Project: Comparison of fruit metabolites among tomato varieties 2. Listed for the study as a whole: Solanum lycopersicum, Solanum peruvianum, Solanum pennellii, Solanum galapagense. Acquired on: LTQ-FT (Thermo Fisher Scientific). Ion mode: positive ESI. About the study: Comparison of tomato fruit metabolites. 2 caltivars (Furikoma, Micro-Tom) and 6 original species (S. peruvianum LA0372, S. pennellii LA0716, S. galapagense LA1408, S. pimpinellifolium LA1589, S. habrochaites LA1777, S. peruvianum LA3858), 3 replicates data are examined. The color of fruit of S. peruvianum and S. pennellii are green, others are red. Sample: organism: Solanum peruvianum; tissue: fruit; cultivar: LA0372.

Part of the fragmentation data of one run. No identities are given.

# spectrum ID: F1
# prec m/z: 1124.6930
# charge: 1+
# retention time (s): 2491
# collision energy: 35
peak_mz | Relative intensity [%]
864.518 | 2
994.551 | 3
995.593 | 8
1038.651 | 4
1065.702 | 40
1066.656 | 100
1067.573 | 4
1096.568 | 3
1105.681 | 7
1106.627 | 28

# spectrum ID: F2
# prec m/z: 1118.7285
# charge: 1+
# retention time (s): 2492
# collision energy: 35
peak_mz | Relative intensity [%]
397.332 | 39
430.704 | 53
589.578 | 34
609.425 | 100
610.478 | 75
663.156 | 23
784.360 | 41
938.102 | 28
956.308 | 46
1100.325 | 90

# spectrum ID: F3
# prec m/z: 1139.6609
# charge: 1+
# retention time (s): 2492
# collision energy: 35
peak_mz | Relative intensity [%]
1010.502 | 4
1053.541 | 4
1081.533 | 100
1082.572 | 4
1111.594 | 3
1121.604 | 40

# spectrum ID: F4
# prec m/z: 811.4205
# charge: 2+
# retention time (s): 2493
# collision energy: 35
peak_mz | Relative intensity [%]
666.251 | 16
680.258 | 55
681.015 | 13
722.825 | 11
736.785 | 100
737.445 | 32
788.533 | 26
794.039 | 9
1164.554 | 9
1165.558 | 19

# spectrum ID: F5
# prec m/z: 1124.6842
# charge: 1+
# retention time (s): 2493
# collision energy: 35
peak_mz | Relative intensity [%]
994.632 | 4
995.717 | 8
1038.580 | 4
1065.667 | 38
1066.629 | 100
1067.626 | 2
1096.616 | 4
1105.730 | 9
1106.664 | 24

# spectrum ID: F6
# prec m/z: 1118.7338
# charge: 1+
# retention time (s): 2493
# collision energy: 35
peak_mz | Relative intensity [%]
449.198 | 27
609.367 | 100
610.245 | 39
682.631 | 20
684.322 | 32
781.714 | 26
956.682 | 22
1005.884 | 18
1035.221 | 41
1100.506 | 37

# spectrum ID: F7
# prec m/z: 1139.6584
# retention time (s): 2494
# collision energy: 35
peak_mz | Relative intensity [%]
1010.529 | 4
1053.664 | 2
1081.587 | 100
1082.584 | 3
1111.560 | 2
1121.593 | 36

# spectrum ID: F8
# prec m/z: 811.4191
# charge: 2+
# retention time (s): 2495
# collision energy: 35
peak_mz | Relative intensity [%]
666.545 | 10
680.359 | 48
722.944 | 13
736.903 | 100
788.247 | 12
793.584 | 9
1066.499 | 7
1164.533 | 8
1165.523 | 14
1222.570 | 7

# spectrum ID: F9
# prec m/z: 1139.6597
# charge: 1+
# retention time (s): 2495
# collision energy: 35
peak_mz | Relative intensity [%]
1010.417 | 3
1053.578 | 3
1081.571 | 100
1082.563 | 3
1111.590 | 2
1121.578 | 38

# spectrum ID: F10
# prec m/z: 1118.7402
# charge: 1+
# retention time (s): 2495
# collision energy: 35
peak_mz | Relative intensity [%]
474.336 | 26
608.761 | 84
609.717 | 100
610.336 | 80
662.238 | 61
814.139 | 30
907.422 | 37
956.324 | 71
989.970 | 24
1082.221 | 47

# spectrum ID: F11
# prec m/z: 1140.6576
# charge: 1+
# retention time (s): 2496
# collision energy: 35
peak_mz | Relative intensity [%]
1010.479 | 4
1011.458 | 4
1053.709 | 2
1054.693 | 3
1081.688 | 83
1082.606 | 100
1112.582 | 3
1121.625 | 22
1122.687 | 49

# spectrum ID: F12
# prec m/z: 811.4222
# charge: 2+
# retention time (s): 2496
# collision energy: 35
peak_mz | Relative intensity [%]
666.486 | 13
679.958 | 17
680.580 | 59
722.831 | 14
736.569 | 39
737.219 | 100
788.450 | 21
793.597 | 10
1165.503 | 19
1222.601 | 11
